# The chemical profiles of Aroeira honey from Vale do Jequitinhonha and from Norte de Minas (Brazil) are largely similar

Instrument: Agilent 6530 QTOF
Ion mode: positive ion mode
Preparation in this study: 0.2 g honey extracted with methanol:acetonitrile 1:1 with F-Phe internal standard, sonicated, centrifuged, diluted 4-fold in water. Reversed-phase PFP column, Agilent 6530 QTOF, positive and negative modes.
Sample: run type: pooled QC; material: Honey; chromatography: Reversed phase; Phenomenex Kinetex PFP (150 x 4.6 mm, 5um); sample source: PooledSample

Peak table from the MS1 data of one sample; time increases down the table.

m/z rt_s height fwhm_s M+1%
234.905 260 1.3e3 4 -
297.241 261 1.7e3 16 -
279.158 261 1.4e3 8 -
218.930 261 1.2e3 12 -
329.173 261 2.1e3 7 -
309.124 262 1.3e3 7 -
112.999 262 1.3e3 7 -
114.064 263 1.1e3 8 -
129.054 263 1.1e3 13 -
106.066 263 4.2e3 5 -
207.033 263 1.3e3 7 -
311.139 264 1.6e3 8 -
105.034 264 1.3e3 16 -
441.299 264 1.4e3 10 -
338.169 265 1.2e3 5 -
100.933 266 1.5e3 22 -
116.931 266 1.4e3 26 -
250.880 266 1.1e3 13 -
265.024 267 2.1e3 19 -
234.910 267 1.2e3 6 -
271.263 267 1.1e3 10 -
382.151 268 1.5e3 4 -
329.082 268 1.3e3 12 -
204.056 268 1.2e3 15 -
419.316 268 1.1e3 6 -
122.968 269 2.1e3 8 -
294.158 269 1.8e3 5 -
109.944 269 1.8e3 3 -
140.957 269 2.8e3 95 -
220.921 269 1.1e3 10 -
166.959 270 2.0e3 24 -
126.057 270 1.4e3 10 -
106.066 270 4.6e3 4 -
126.054 270 1.1e3 6 -
113.943 271 1.1e3 10 -
279.160 271 1.6e3 50 -
146.060 271 1.2e3 9 -
338.344 271 1.1e3 3 -
132.102 272 2.4e3 15 -
234.907 272 1.2e3 15 -
309.122 273 1.4e3 13 -
391.285 274 2.0e3 78 -
234.910 274 1.2e3 6 -
220.926 274 1.2e3 3 -
303.148 274 1.0e3 17 -
170.995 274 1.1e3 22 -
339.126 275 3.2e3 17 -
152.981 275 1.7e3 12 -
109.029 275 1.2e3 13 -
193.930 275 2.0e3 54 -
315.160 275 1.6e3 4 -
382.147 276 1.8e3 11 41
233.138 276 1.4e3 3 -
122.967 277 2.0e3 25 -
149.060 277 1.8e3 7 -
122.097 277 2.8e3 7 -
121.029 277 2.6e3 27 -
230.142 277 2.0e3 4 -
109.945 277 1.9e3 8 -
329.175 277 1.6e3 9 -
105.034 277 1.1e3 5 -
329.171 278 1.7e3 9 -
188.880 278 1.1e3 6 -
167.033 279 1.3e3 28 -
275.108 279 1.1e3 2 -
236.151 279 1.1e3 7 -
269.107 280 3.5e3 7 -
152.981 280 1.8e3 24 -
126.968 281 1.2e3 28 -
170.997 281 1.3e3 7 -
119.036 282 1.1e3 8 -
261.129 283 1.2e3 5 -
204.059 283 1.2e3 14 -
122.949 284 1.1e3 3 -
126.948 285 1.1e3 14 -
122.969 285 1.4e3 5 -
124.040 285 1.2e3 17 -
168.948 286 1.1e3 6 -
161.062 286 1.7e3 17 -
102.944 286 1.6e3 16 -
344.192 286 1.1e3 9 -
279.162 287 1.2e3 9 -
161.065 287 1.7e3 15 -
298.131 287 1.5e3 6 -
316.138 287 1.3e3 7 -
100.956 288 1.6e3 9 -
102.127 288 1.3e3 4 -
188.882 288 1.1e3 9 -
133.927 288 1.7e3 35 -
234.910 289 1.4e3 9 -
217.106 289 1.1e3 24 -
309.121 289 2.1e3 26 -
152.058 289 1.1e3 7 -
106.972 289 1.1e3 8 -
244.942 291 1.8e3 15 -
298.129 291 1.5e3 17 -
219.077 291 1.1e3 5 -
311.140 291 1.1e3 23 -
236.149 291 1.1e3 5 -
233.136 292 1.5e3 7 -
218.931 292 1.2e3 19 -
148.040 292 1.2e3 8 -
250.882 292 1.2e3 9 -
128.050 292 1.1e3 10 -
237.087 293 4.1e3 7 -
259.071 293 1.3e3 8 -
157.007 293 1.1e3 16 -
342.156 293 1.1e3 13 -
265.024 294 1.7e3 23 -
142.123 294 1.2e3 9 -
180.977 294 1.1e3 4 -
113.000 294 1.1e3 9 -
280.119 295 2.7e3 22 -
241.944 295 2.4e3 102 -
265.022 295 1.6e3 4 -
144.102 296 1.8e3 23 -
168.951 296 1.1e3 11 -
112.955 296 1.5e3 23 -
442.802 296 1.2e3 7 -
308.113 297 4.0e3 27 -
347.094 297 1.4e3 10 -
366.116 297 4.0e3 22 23
174.125 297 1.1e3 14 -
132.102 298 3.7e3 10 -
167.034 298 1.2e3 19 -
425.193 298 1.1e3 5 -
128.071 298 2.1e3 11 -
365.106 298 2.1e3 16 -
236.150 299 1.2e3 14 -
300.144 300 3.0e3 29 -
103.055 300 2.4e3 7 -
318.003 300 1.6e3 7 -
119.084 300 1.2e3 5 -
102.944 300 1.1e3 19 -
116.932 300 1.0e3 13 -
107.050 301 3.5e3 6 -
329.172 301 2.0e3 14 -
393.296 301 1.9e3 15 -
109.944 301 1.9e3 4 -
122.068 301 1.1e3 7 -
137.060 301 3.9e3 10 -
109.065 301 2.7e3 10 -
118.065 302 3.6e3 6 -
297.240 302 1.6e3 20 -
141.003 302 2.7e3 22 -
316.137 302 2.2e3 21 -
110.070 302 1.8e3 48 -
108.081 302 1.3e3 8 -
241.158 302 1.1e3 3 -
220.030 303 1.7e3 3 -
122.024 303 1.5e3 7 -
273.095 303 4.4e3 12 -
282.134 303 3.7e3 32 29
100.932 304 1.9e3 24 -
328.129 304 1.4e3 12 -
265.021 304 1.1e3 6 -
278.150 306 1.7e3 21 -
382.148 306 1.9e3 42 -
149.062 306 1.5e3 3 -
102.947 306 1.1e3 5 -
311.140 306 1.0e3 6 -
295.159 308 2.7e3 19 -
243.941 308 1.1e3 27 -
161.065 308 1.9e3 17 -
170.996 308 1.4e3 7 -
301.193 308 1.1e3 7 -
143.033 309 2.2e3 20 -
218.931 309 1.2e3 28 -
154.976 309 1.1e3 5 -
275.111 309 4.6e3 13 -
259.138 309 1.2e3 9 -
207.034 311 1.4e3 4 -
141.959 311 1.2e3 54 -
488.175 311 1.1e3 15 -
248.150 312 2.3e3 37 -
412.219 312 1.1e3 8 -
338.341 313 1.1e3 37 -
193.929 314 1.4e3 4 -
122.055 314 1.1e3 4 -
506.187 315 4.1e3 10 20
149.059 315 1.7e3 6 -
116.931 315 1.2e3 27 -
154.975 315 1.1e3 14 -
244.942 316 2.1e3 37 -
229.155 317 4.4e3 62 -
150.092 318 2.3e3 7 -
166.961 318 1.3e3 9 -
175.086 319 1.8e3 6 -
130.066 319 1.6e3 8 -
102.944 319 1.3e3 17 -
150.947 319 1.2e3 3 -
296.113 319 1.2e3 7 -
158.061 319 1.9e3 6 -
311.138 319 1.2e3 9 -
311.073 319 1.1e3 5 -
203.082 320 1.6e3 6 -
136.062 320 1.2e3 8 -
241.155 320 3.1e3 20 23
203.079 320 1.6e3 6 -
193.929 321 2.0e3 11 -
